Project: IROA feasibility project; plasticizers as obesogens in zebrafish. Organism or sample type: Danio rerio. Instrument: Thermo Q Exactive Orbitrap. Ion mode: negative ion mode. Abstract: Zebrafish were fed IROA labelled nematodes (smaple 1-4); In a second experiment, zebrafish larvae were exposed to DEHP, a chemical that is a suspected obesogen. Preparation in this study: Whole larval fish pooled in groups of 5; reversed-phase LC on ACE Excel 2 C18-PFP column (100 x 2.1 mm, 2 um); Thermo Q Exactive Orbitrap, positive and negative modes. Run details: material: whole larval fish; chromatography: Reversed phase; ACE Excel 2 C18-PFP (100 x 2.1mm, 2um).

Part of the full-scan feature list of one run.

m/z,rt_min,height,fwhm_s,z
209.009,7.13,4.6e4,2,1
92.007,7.14,7.1e4,1,1
493.193,7.14,3.8e4,2,2
170.057,7.15,2.8e4,50,-
99.019,7.16,9.6e4,11,-
281.112,7.18,2.9e4,2,-
231.087,7.19,3.1e4,2,-
366.046,7.19,2.8e4,2,-
95.025,7.19,5.2e4,4,-
89.010,7.19,3.1e4,2,-
89.075,7.20,2.3e4,3,-
146.939,7.21,9.9e4,81,-
88.899,7.21,2.2e4,3,-
802.309,7.22,3.9e4,2,1
189.077,7.23,2.8e4,2,-
219.088,7.23,9.5e4,2,1
160.842,7.23,3.1e4,26,-
153.020,7.23,2.8e4,2,-
859.334,7.24,8.1e4,2,1
429.163,7.24,5.9e4,2,2
95.025,7.24,5.3e4,8,-
144.066,7.24,5.5e4,4,-
228.034,7.24,4.9e4,2,-
92.007,7.25,6.9e4,10,-
162.839,7.25,3.2e4,23,-
104.954,7.26,4.0e4,57,-
102.956,7.27,1.1e5,70,-
92.025,7.28,7.7e4,2,1
89.075,7.28,2.2e4,3,-
201.077,7.28,2.3e4,11,-
231.087,7.29,3.9e4,2,-
304.914,7.29,5.4e4,65,-
89.991,7.30,1.2e5,8,-
129.976,7.30,2.6e4,29,-
245.103,7.30,4.8e4,2,-
166.924,7.30,4.2e4,64,-
143.071,7.31,1.2e5,2,1
187.061,7.31,1.1e5,2,1
178.977,7.31,2.8e4,81,-
695.251,7.32,3.2e4,2,1
255.048,7.32,2.2e4,2,-
178.948,7.33,4.7e4,63,-
157.051,7.33,2.6e4,2,-
226.928,7.33,2.2e4,41,-
136.051,7.34,9.5e4,96,-
114.936,7.34,4.3e4,5,-
92.025,7.35,7.9e4,1,-
125.900,7.35,6.0e4,6,-
281.112,7.35,5.2e4,2,-
310.930,7.35,4.7e4,62,-
88.966,7.35,2.5e4,9,-
245.103,7.35,5.2e4,2,-
112.989,7.35,4.2e4,23,-
128.035,7.35,3.7e4,54,-
116.934,7.36,2.4e4,5,-
95.025,7.36,4.7e4,6,-
180.923,7.36,3.3e4,4,-
687.286,7.36,3.1e4,2,1
136.863,7.37,1.5e5,5,-
241.084,7.37,2.2e4,3,-
241.047,7.37,4.2e4,2,-
182.921,7.37,2.4e4,4,-
123.902,7.38,9.4e4,6,-
176.960,7.38,2.8e4,66,-
294.608,7.39,4.4e4,2,-
166.062,7.39,3.9e4,50,-
293.553,7.39,3.7e4,2,-
211.061,7.39,3.6e4,2,-
179.057,7.39,3.1e4,49,-
91.030,7.39,2.3e4,3,-
430.059,7.39,1.3e5,2,-
414.043,7.39,2.6e4,2,-
123.056,7.39,2.3e4,22,-
352.043,7.40,1.5e5,2,1
234.063,7.40,1.4e5,2,-
386.095,7.40,9.8e4,2,1
207.039,7.40,4.5e4,2,-
379.100,7.40,4.2e4,2,-
139.051,7.40,3.1e4,60,-
433.122,7.40,3.0e4,2,-
392.095,7.40,2.7e4,2,-
414.014,7.40,2.4e4,2,-
154.974,7.40,2.3e4,10,-
221.068,7.40,2.2e4,1,-
395.095,7.40,1.2e5,2,1
673.129,7.40,8.7e4,2,1
357.080,7.40,8.6e4,2,1
492.030,7.40,6.7e4,3,-
679.145,7.40,6.5e4,2,1
906.248,7.40,5.7e4,1,-
178.036,7.40,3.8e4,2,-
206.068,7.40,2.9e4,2,-
468.031,7.40,2.4e4,2,-
230.955,7.40,2.2e4,1,-
392.063,7.40,7.3e4,2,1
124.028,7.40,3.5e4,68,-
741.116,7.40,3.3e4,2,-
293.077,7.40,2.3e4,2,-
928.233,7.40,2.3e4,1,-
402.016,7.40,2.3e4,1,-
